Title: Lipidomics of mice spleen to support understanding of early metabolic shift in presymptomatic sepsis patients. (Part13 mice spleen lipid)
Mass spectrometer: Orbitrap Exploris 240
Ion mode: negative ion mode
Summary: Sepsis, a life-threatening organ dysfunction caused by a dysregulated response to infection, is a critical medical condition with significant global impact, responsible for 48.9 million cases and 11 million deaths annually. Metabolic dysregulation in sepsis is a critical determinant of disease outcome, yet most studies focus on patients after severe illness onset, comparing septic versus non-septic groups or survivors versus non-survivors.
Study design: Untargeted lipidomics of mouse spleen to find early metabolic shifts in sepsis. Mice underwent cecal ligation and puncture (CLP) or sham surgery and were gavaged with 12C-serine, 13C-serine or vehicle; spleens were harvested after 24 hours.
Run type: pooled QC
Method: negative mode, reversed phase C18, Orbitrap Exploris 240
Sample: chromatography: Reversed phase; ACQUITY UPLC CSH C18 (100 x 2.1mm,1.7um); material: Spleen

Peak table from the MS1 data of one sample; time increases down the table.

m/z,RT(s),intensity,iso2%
713.066,187,3.5e5,-
256.955,187,3.2e5,-
518.142,188,2.4e6,98
206.973,188,1.8e6,-
486.159,188,4.2e5,-
783.093,188,3.5e5,-
781.095,188,3.3e5,-
701.074,188,6.0e5,53
299.043,188,4.9e5,-
523.061,188,3.2e5,-
717.105,189,2.6e6,50
447.063,189,6.9e5,30
235.926,189,3.5e5,-
579.070,189,2.8e5,-
457.298,189,2.7e5,-
325.184,190,2.2e6,-
339.200,190,1.3e6,-
457.226,190,8.2e5,-
502.223,190,7.6e5,-
265.148,190,6.3e5,-
277.184,190,6.0e5,-
403.306,190,5.8e5,-
291.200,190,5.3e5,-
293.179,190,4.3e5,-
772.453,190,4.2e5,-
288.936,190,3.9e5,-
440.888,190,3.9e5,-
225.008,190,3.7e5,-
309.174,190,3.6e5,-
393.277,190,2.9e6,36
731.065,190,2.7e6,63
311.169,190,2.2e6,-
421.226,190,1.4e6,-
808.572,190,1.0e6,-
297.153,190,9.4e5,-
821.116,190,8.7e5,58
791.582,190,6.7e5,-
625.166,190,6.6e5,43
632.181,190,5.8e5,-
803.105,190,5.2e5,57
242.943,190,5.1e5,-
281.248,190,4.4e5,-
249.978,190,3.5e5,-
372.901,190,3.1e5,-
305.215,190,2.7e5,-
570.211,191,5.5e5,-
700.168,191,4.4e5,-
473.270,191,2.7e6,-
597.079,191,2.6e6,35
299.026,191,1.9e6,15
371.066,191,1.8e6,18
519.104,191,8.3e5,-
581.048,191,5.8e5,32
777.071,191,5.2e5,55
445.275,191,4.1e5,-
492.194,192,9.9e5,-
669.119,192,7.5e5,-
357.013,192,4.8e5,18
816.021,192,4.4e5,39
486.159,192,3.6e5,-
881.082,192,3.6e5,82
518.142,193,2.6e6,96
785.092,193,1.1e6,42
709.096,193,9.5e5,-
522.135,193,8.8e5,-
631.078,193,7.1e5,-
633.075,193,6.6e5,-
707.076,193,4.4e5,-
756.075,193,4.4e5,-
541.148,193,3.4e5,-
744.046,193,1.3e6,-
758.075,193,5.2e5,-
645.132,193,3.7e5,-
210.950,193,3.3e5,-
684.061,194,1.0e6,-
676.028,194,7.4e5,-
256.955,194,3.3e5,-
463.095,195,2.4e6,27
710.050,195,2.2e6,41
670.118,195,5.9e5,-
697.109,195,4.0e5,-
735.995,195,3.0e6,-
593.122,195,2.2e6,30
589.071,195,1.2e6,-
1276.188,195,1.2e6,106
699.107,195,5.5e5,-
201.071,195,4.6e5,-
639.128,195,3.1e5,-
491.090,196,2.0e6,18
203.087,196,1.8e6,-
1200.193,196,1.5e6,105
446.044,196,9.1e5,-
203.074,196,7.3e5,-
618.057,196,3.8e5,-
636.133,196,3.7e5,-
1124.188,197,2.7e6,101
598.130,197,1.5e6,31
608.137,197,1.0e6,-
462.117,197,9.6e5,-
625.030,197,5.4e5,-
